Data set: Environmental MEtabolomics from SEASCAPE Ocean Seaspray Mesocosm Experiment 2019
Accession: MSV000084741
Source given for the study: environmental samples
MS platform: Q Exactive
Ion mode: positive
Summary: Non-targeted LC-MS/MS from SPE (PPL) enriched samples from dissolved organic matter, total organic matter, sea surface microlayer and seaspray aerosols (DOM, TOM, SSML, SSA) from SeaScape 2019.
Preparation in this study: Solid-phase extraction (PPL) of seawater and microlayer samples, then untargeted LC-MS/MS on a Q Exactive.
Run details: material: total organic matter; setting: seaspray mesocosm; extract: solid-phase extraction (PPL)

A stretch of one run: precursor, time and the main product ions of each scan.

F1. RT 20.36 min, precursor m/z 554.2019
Ion m/z:
399.144, 371.149, 329.102, 357.133, 343.121, 301.111, 381.141, 311.095, 119.021, 141.847, 210.925, 535.196, 330.114, 281.257, 457.498, 457.370, 369.175, 88.104, 100.009, 97.951, 130.162
INTENSITY:
100, 94, 41, 29, 12, 11, 9, 9, 6, 6, 6, 6, 6, 6, 5, 5, 5, 5, 5, 5, 5

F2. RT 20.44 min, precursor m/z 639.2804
Ion m/z:
561.267, 589.265, 515.245, 545.255, 503.206, 621.294, 580.270, 531.218, 563.248, 579.279, 487.211, 489.231, 607.260, 533.253, 475.212, 551.270, 561.181, 571.253, 547.250, 493.237, 581.261, 507.250, 457.211, 534.244, 521.230, 516.228, 562.275, 543.254
INTENSITY:
100, 52, 41, 40, 37, 29, 26, 23, 19, 18, 18, 16, 15, 15, 14, 12, 11, 10, 10, 10, 10, 10, 10, 8, 8, 7, 7, 7

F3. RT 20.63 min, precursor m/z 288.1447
Ion m/z:
175.043, 193.053, 209.048, 191.038, 189.058, 187.043, 173.027, 205.053, 91.057, 207.033, 149.045, 207.069, 249.098, 195.032, 288.147, 216.069, 151.024, 191.072, 177.022, 147.066, 232.064, 279.023, 227.022, 194.997, 163.024
INTENSITY:
100, 85, 71, 69, 66, 52, 24, 10, 9, 9, 6, 6, 6, 6, 5, 5, 5, 4, 4, 3, 2, 2, 2, 2, 2

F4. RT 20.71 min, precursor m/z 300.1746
Ion m/z:
300.175, 222.128, 288.000, 194.097, 182.097, 285.128, 280.064, 277.010, 130.156, 74.044, 272.145, 288.071, 67.942, 238.908, 131.935, 110.117, 68.088
INTENSITY:
100, 56, 25, 14, 8, 8, 6, 4, 4, 3, 2, 2, 2, 2, 2, 2, 2

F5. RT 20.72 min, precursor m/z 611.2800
Ion m/z:
533.264, 561.261, 552.284, 517.267, 593.290, 505.255, 551.276, 487.242, 523.266, 501.221, 579.274, 478.240, 565.293, 532.259, 477.234, 533.182, 519.247, 515.259, 543.249, 479.247, 516.262, 504.263, 550.273, 476.228, 486.252, 488.226, 491.249, 552.200
INTENSITY:
100, 68, 63, 42, 39, 39, 37, 32, 23, 23, 22, 15, 14, 14, 13, 13, 12, 11, 11, 10, 10, 10, 9, 9, 9, 9, 8, 8

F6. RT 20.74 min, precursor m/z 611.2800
Ion m/z:
533.245, 561.240, 552.263, 593.286, 517.250, 505.254, 551.258, 487.239, 501.231, 523.267, 579.267, 478.238, 477.230, 515.240, 532.244, 565.291, 519.244, 488.223, 550.268, 543.242, 504.256, 520.253, 535.272, 461.232, 506.236, 490.243, 479.247, 486.242
INTENSITY:
100, 68, 63, 53, 47, 47, 39, 28, 25, 21, 19, 18, 17, 16, 16, 14, 14, 13, 12, 11, 10, 10, 9, 9, 8, 8, 7, 7

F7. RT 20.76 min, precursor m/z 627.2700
Ion m/z:
540.263, 567.269, 523.261, 467.235, 495.267, 539.273, 505.251, 453.219, 525.241, 468.243, 466.231, 549.243, 452.215, 511.224, 494.281, 540.196, 538.272, 477.271, 583.304, 522.272, 521.265, 524.254, 493.224, 493.271, 609.283, 423.254, 481.264, 465.240
INTENSITY:
100, 67, 57, 52, 51, 38, 34, 30, 29, 28, 21, 16, 16, 14, 14, 11, 11, 10, 10, 9, 9, 9, 8, 8, 7, 7, 7, 7

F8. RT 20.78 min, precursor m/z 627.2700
Ion m/z:
540.263, 567.268, 523.261, 467.235, 495.267, 453.219, 505.251, 539.258, 468.242, 466.234, 525.253, 549.257, 452.218, 511.226, 494.276, 521.265, 538.272, 479.282, 423.253, 528.278, 493.270, 504.261, 540.196, 583.302, 566.267, 454.236, 496.285, 451.221
INTENSITY:
100, 56, 52, 50, 46, 36, 34, 33, 30, 23, 20, 19, 15, 15, 15, 11, 10, 9, 9, 8, 8, 8, 8, 8, 8, 7, 7, 7

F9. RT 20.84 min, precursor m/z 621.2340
Ion m/z:
474.241, 534.225, 475.247, 490.235, 500.219, 473.233, 489.227, 499.212, 535.228, 501.226, 517.234, 445.243, 491.240, 561.229, 472.228, 488.219, 459.216, 474.185, 446.247, 486.204, 474.157, 476.220, 534.159, 562.234, 518.238, 516.233, 545.259, 577.285
INTENSITY:
100, 46, 29, 26, 25, 20, 20, 19, 15, 11, 8, 7, 7, 7, 6, 5, 5, 4, 4, 4, 4, 3, 3, 3, 3, 2, 2, 2

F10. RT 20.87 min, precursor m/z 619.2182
Ion m/z:
472.226, 532.210, 498.205, 488.219, 497.197, 487.211, 471.218, 443.224, 543.242, 457.203, 515.266, 559.256, 499.213, 470.211, 472.169, 575.270, 515.219, 472.142, 486.206, 484.202, 444.237, 516.262, 473.208, 485.206, 561.229, 511.222, 474.215, 489.235
INTENSITY:
100, 47, 26, 22, 21, 20, 17, 10, 9, 8, 7, 6, 5, 5, 5, 4, 4, 4, 4, 3, 3, 3, 3, 3, 2, 2, 2, 2

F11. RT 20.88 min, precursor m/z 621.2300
Ion m/z:
474.241, 534.224, 500.220, 490.235, 489.227, 499.213, 473.232, 561.257, 577.296, 545.265, 459.222, 517.272, 472.236, 445.250, 488.228, 486.206, 476.223, 501.232, 148.155, 503.475, 464.816, 475.220, 458.216, 66.035, 215.027, 163.962, 168.945, 95.995
INTENSITY:
100, 50, 24, 24, 23, 20, 18, 9, 8, 7, 7, 6, 6, 5, 4, 4, 4, 3, 3, 3, 3, 3, 3, 3, 3, 3, 3, 3

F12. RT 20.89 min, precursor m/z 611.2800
Ion m/z:
533.246, 561.258, 517.249, 552.281, 593.287, 487.241, 551.273, 505.250, 523.268, 579.270, 532.259, 515.244, 531.252, 478.240, 461.234, 477.234, 550.268, 543.247, 501.231, 486.250, 533.182, 560.256, 506.235, 561.173, 565.287, 462.245, 479.246, 485.245
INTENSITY:
100, 61, 38, 37, 36, 30, 27, 18, 16, 14, 13, 11, 10, 10, 10, 9, 9, 8, 8, 8, 8, 7, 7, 6, 6, 6, 5, 5

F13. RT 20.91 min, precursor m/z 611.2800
Ion m/z:
533.244, 561.240, 517.250, 552.262, 593.266, 487.240, 551.255, 505.254, 532.239, 579.251, 478.237, 523.267, 515.238, 461.224, 477.229, 543.234, 501.217, 531.251, 488.220, 479.242, 485.244, 550.268, 486.242, 560.252, 506.235, 565.284, 533.178, 516.257
INTENSITY:
100, 61, 39, 38, 32, 30, 27, 18, 14, 14, 14, 13, 13, 12, 11, 11, 10, 10, 9, 8, 8, 8, 8, 7, 7, 6, 6, 6

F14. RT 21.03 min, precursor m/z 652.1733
Ion m/z:
592.173, 520.146, 546.147, 550.159, 547.138, 535.162, 533.140, 494.152, 505.146, 564.158, 592.077, 536.165, 593.175, 565.151, 517.108, 507.136, 519.165, 592.034, 521.139, 576.160, 534.149, 522.148, 574.145, 491.127, 551.147, 518.158, 558.145, 520.068
INTENSITY:
100, 55, 36, 31, 31, 23, 20, 16, 16, 16, 10, 10, 10, 8, 7, 6, 6, 6, 6, 6, 5, 5, 5, 5, 4, 4, 4, 4

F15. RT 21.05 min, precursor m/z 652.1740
Ion m/z:
592.174, 520.147, 546.164, 550.160, 547.138, 535.161, 533.140, 494.166, 564.176, 505.146, 592.077, 536.167, 565.148, 517.113, 518.158, 519.172, 560.144, 522.160, 507.140, 520.070, 115.087, 563.168, 551.133, 491.145, 574.158, 537.185, 184.073, 521.150
INTENSITY:
100, 61, 42, 40, 37, 24, 22, 16, 16, 16, 12, 10, 9, 7, 7, 6, 6, 6, 6, 5, 5, 5, 5, 5, 4, 4, 4, 4

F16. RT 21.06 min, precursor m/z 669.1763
Ion m/z:
564.175, 536.142, 582.188, 508.134, 564.090, 481.145, 610.185, 535.169, 564.047, 548.141, 536.060, 578.155, 563.167, 609.177, 133.102, 482.162, 81.070, 198.919, 127.943, 270.838, 497.752, 170.074, 119.879
INTENSITY:
100, 44, 34, 16, 10, 9, 8, 7, 6, 6, 6, 5, 5, 4, 4, 4, 4, 3, 3, 3, 3, 3, 3

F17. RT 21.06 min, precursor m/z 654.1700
Ion m/z:
594.176, 544.261, 576.292, 522.147, 548.167, 552.163, 604.288, 549.143, 537.173, 535.156, 566.173, 496.167, 567.157, 507.157, 572.259, 566.301, 490.242, 317.909, 534.152, 595.303, 477.860, 518.226, 493.143, 133.101, 145.141, 214.889, 184.073, 457.705
INTENSITY:
100, 74, 74, 51, 38, 35, 35, 27, 21, 17, 14, 13, 13, 12, 10, 10, 8, 8, 7, 7, 7, 7, 7, 7, 7, 7, 6, 6

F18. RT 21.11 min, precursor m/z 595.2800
Ion m/z:
535.261, 534.257, 462.234, 535.196, 461.226, 463.240, 535.160, 533.255, 507.243, 494.260, 449.223, 567.288, 506.238, 475.244, 566.262, 536.273, 460.234, 493.265, 448.229, 489.268
INTENSITY:
100, 25, 10, 8, 7, 7, 6, 6, 5, 4, 4, 4, 3, 3, 3, 3, 2, 2, 2, 2

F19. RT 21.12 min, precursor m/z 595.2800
Ion m/z:
535.260, 534.257, 462.232, 463.239, 461.229, 535.192, 507.226, 535.159, 533.257, 567.287, 494.257, 566.258, 536.265, 506.238, 449.226, 493.262, 475.238, 460.232, 448.227, 433.198
INTENSITY:
100, 27, 11, 8, 7, 6, 6, 5, 5, 4, 3, 3, 3, 3, 3, 3, 3, 2, 2, 2

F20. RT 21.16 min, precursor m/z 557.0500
Ion m/z:
196.996, 194.109, 198.994, 273.027, 275.025, 283.133, 179.085, 193.101, 339.138, 395.200, 165.070, 338.130, 222.104, 91.054, 219.117, 265.122, 237.127, 118.078, 419.063, 421.063, 335.179, 149.096, 263.143, 247.112, 322.136, 340.145, 321.165, 232.125
INTENSITY:
100, 94, 92, 42, 38, 35, 28, 26, 25, 17, 16, 15, 14, 13, 10, 9, 8, 7, 7, 6, 5, 4, 4, 4, 4, 4, 4, 4

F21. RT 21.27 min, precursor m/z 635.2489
Ion m/z:
548.258, 500.221, 499.213, 503.245, 504.252, 489.229, 575.284, 476.221, 548.175, 472.225, 533.235, 488.219, 445.247, 516.229, 603.282, 502.249, 548.135, 500.162, 530.244, 531.253, 498.215, 485.210, 487.224, 191.001, 519.215, 518.326, 633.560, 473.241
INTENSITY:
100, 61, 53, 44, 41, 27, 24, 10, 10, 10, 8, 8, 7, 7, 6, 6, 5, 5, 5, 5, 4, 4, 4, 3, 3, 2, 2, 2

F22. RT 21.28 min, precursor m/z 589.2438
Ion m/z:
513.244, 485.234, 529.240, 545.273, 486.239, 514.233, 484.228, 530.244, 546.260, 457.239, 502.236, 483.218, 458.246, 489.228, 501.229, 513.169, 498.219, 487.247, 503.241, 515.228, 513.134, 529.161, 545.190, 485.178, 490.232, 485.148, 499.223, 516.269
INTENSITY:
100, 81, 57, 51, 47, 40, 33, 24, 21, 19, 18, 14, 13, 13, 11, 10, 10, 9, 9, 7, 7, 6, 6, 6, 5, 5, 4, 4

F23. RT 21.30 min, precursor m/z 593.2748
Ion m/z:
534.258, 535.263, 533.257, 461.231, 494.157, 534.193, 462.250, 460.233, 493.269, 506.238, 474.245, 259.190, 590.329, 119.881, 323.153, 313.992, 115.035, 516.163, 119.890, 464.315, 492.253, 107.994, 563.647, 356.978, 265.889, 291.790, 457.404, 463.258
INTENSITY:
100, 17, 16, 11, 10, 9, 7, 6, 5, 5, 4, 3, 3, 3, 3, 3, 2, 2, 2, 2, 2, 2, 2, 2, 2, 2, 2, 2

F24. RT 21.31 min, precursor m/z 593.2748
Ion m/z:
535.261, 534.258, 495.156, 462.234, 535.196, 533.270, 461.229, 496.153, 463.239, 535.160, 507.229, 536.281, 567.304, 494.160, 506.241, 507.134, 460.236, 494.272, 522.155, 534.193, 493.268
INTENSITY:
100, 28, 15, 9, 9, 8, 7, 6, 6, 5, 4, 4, 3, 3, 3, 3, 2, 2, 2, 2, 2

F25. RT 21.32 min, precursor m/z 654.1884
Ion m/z:
520.148, 521.135, 110.003, 189.863, 434.749, 346.229, 650.926, 242.055, 230.943, 427.059, 345.271, 199.941, 157.877, 116.964, 138.911
INTENSITY:
100, 46, 9, 8, 7, 7, 7, 7, 7, 7, 6, 6, 6, 6, 5

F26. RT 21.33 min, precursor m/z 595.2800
Ion m/z:
535.261, 534.259, 535.196, 462.233, 533.258, 463.238, 535.161, 461.232, 495.154, 567.304, 507.243, 494.271, 489.270, 460.235
INTENSITY:
100, 14, 9, 7, 6, 6, 5, 5, 4, 3, 3, 3, 2, 2

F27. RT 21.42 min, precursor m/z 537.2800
Ion m/z:
509.282, 437.260, 436.256, 508.293, 449.224, 448.220, 435.261, 465.292, 463.249, 509.221, 519.281, 509.189, 507.245, 508.246, 510.298, 522.269, 435.213, 434.210, 464.256, 462.246, 507.294
INTENSITY:
100, 33, 28, 27, 24, 12, 11, 8, 7, 7, 6, 5, 5, 5, 5, 5, 4, 4, 4, 4, 3

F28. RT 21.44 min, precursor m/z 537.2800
Ion m/z:
537.276, 509.282, 437.260, 436.256, 449.223, 508.293, 448.220, 463.240, 465.292, 435.257, 508.243, 519.266, 522.250, 507.241, 509.188, 507.288, 464.298, 462.243, 510.296, 435.212, 464.250, 491.285, 450.276
INTENSITY:
100, 20, 7, 5, 5, 4, 2, 2, 2, 2, 1, 1, 1, 1, 1, 1, 1, 1, 1, 1, 1, 1, 1

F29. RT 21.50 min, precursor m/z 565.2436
Ion m/z:
503.259, 521.270, 504.262, 537.268, 522.275, 452.220, 493.266, 492.230, 477.277, 475.249, 538.271, 503.185, 453.223, 494.266, 505.256, 521.193, 478.276, 424.226, 503.152, 421.238, 533.271, 461.233, 523.277, 420.231, 506.243, 476.255, 488.233, 477.206
INTENSITY:
100, 67, 42, 30, 27, 26, 23, 23, 18, 12, 12, 11, 9, 9, 8, 8, 6, 6, 6, 5, 5, 5, 5, 5, 5, 5, 5, 4

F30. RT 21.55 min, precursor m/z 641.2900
Ion m/z:
554.297, 537.277, 509.282, 467.235, 505.249, 553.291, 581.286, 563.274, 539.257, 466.233, 423.255, 453.217, 468.242, 422.245, 424.253, 504.263, 510.288, 535.282, 508.293, 536.289, 525.258, 493.229, 465.237, 552.286, 452.227, 494.232, 236.150, 409.236
INTENSITY:
100, 93, 63, 55, 51, 41, 38, 33, 33, 33, 24, 22, 22, 21, 21, 19, 19, 19, 18, 18, 17, 13, 13, 13, 12, 12, 12, 11
